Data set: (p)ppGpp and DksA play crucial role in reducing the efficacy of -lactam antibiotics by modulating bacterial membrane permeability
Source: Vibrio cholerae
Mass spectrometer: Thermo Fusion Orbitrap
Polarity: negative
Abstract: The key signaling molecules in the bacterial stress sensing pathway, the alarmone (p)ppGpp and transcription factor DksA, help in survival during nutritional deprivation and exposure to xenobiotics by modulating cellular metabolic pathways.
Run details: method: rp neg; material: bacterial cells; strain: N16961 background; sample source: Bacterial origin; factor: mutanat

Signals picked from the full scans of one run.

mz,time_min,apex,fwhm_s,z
180.8996,13.30,2.7e4,7,-
197.8898,13.30,2.6e4,7,-
170.8707,13.30,1.7e4,7,-
136.8630,13.30,1.4e4,36,-
136.9097,13.30,1.0e4,11,-
260.9164,13.30,8.5e3,14,-
182.8966,13.30,8.5e3,13,-
248.8873,13.30,7.0e3,18,-
144.9431,13.30,5.5e3,29,-
226.9093,13.30,5.3e3,41,-
396.8914,13.30,5.0e3,27,-
143.1076,13.30,3.5e3,46,-
221.9029,13.30,3.4e3,27,-
525.1284,13.30,3.3e3,20,-
428.8716,13.30,3.1e3,18,-
208.9365,13.33,1.1e4,12,-
383.0523,13.33,5.0e3,25,-
186.9339,13.33,4.2e3,22,-
257.9191,13.33,4.1e3,23,-
248.9224,13.33,3.7e3,41,-
456.8619,13.33,3.5e3,12,-
408.8874,13.33,3.2e3,22,-
392.9301,13.33,2.7e3,20,-
202.9609,13.36,3.7e3,12,-
234.9118,13.36,3.7e3,20,-
249.9050,13.36,2.7e3,23,-
327.8773,13.39,3.4e3,23,-
153.8684,13.39,2.9e3,11,-
91.0141,13.42,1.6e4,12,-
91.2346,13.42,5.2e3,48,-
240.9029,13.42,3.6e3,14,-
126.0195,13.42,3.2e3,13,-
117.0191,13.45,3.0e4,76,-
181.9472,13.45,4.4e3,14,-
410.9353,13.45,4.0e3,52,-
364.8964,13.45,3.5e3,27,-
412.8989,13.48,4.3e3,11,-
185.1183,13.48,4.1e3,71,-
318.9298,13.48,3.4e3,30,-
219.9516,13.48,3.3e3,21,-
130.9574,13.48,3.3e3,12,-
307.8960,13.48,3.0e3,16,-
416.8471,13.51,4.3e3,27,-
438.5843,13.51,3.3e3,21,-
157.8629,13.51,3.3e3,9,-
381.9256,13.51,3.2e3,23,-
211.9478,13.51,3.1e3,25,-
113.0003,13.51,3.1e3,21,-
146.9329,13.51,2.9e3,21,-
155.0348,13.51,2.5e3,18,-
262.9117,13.54,3.8e3,22,-
164.0352,13.54,3.2e3,23,-
196.9466,13.54,2.9e3,11,-
442.0529,13.56,4.0e3,16,-
510.8819,13.56,3.8e3,14,-
323.9278,13.56,3.6e3,19,-
222.9847,13.56,3.2e3,27,-
352.9123,13.56,3.2e3,12,-
266.8509,13.56,3.1e3,21,-
314.9529,13.59,3.7e3,23,-
438.8741,13.59,3.1e3,14,-
154.9327,13.59,2.9e3,23,-
95.0249,13.59,2.5e3,16,-
141.0192,13.62,3.7e3,30,-
232.9350,13.62,3.6e3,21,-
387.8759,13.65,4.0e3,16,-
468.8968,13.65,3.3e3,11,-
110.9756,13.65,2.6e3,14,-
459.8753,13.68,3.7e3,21,-
444.8897,13.68,3.2e3,57,-
171.8315,13.71,4.8e3,25,-
85.0293,13.71,3.2e3,18,-
127.0025,13.71,2.9e3,18,-
285.9430,13.74,2.9e3,14,-
116.0351,13.77,3.3e4,108,-
181.0717,13.77,3.4e3,32,-
437.8487,13.77,2.3e3,12,-
240.9530,13.80,3.7e3,34,-
229.9373,13.80,3.3e3,16,-
479.8692,13.80,3.2e3,11,-
156.8948,13.83,2.4e3,14,-
196.9439,13.89,1.4e4,12,-
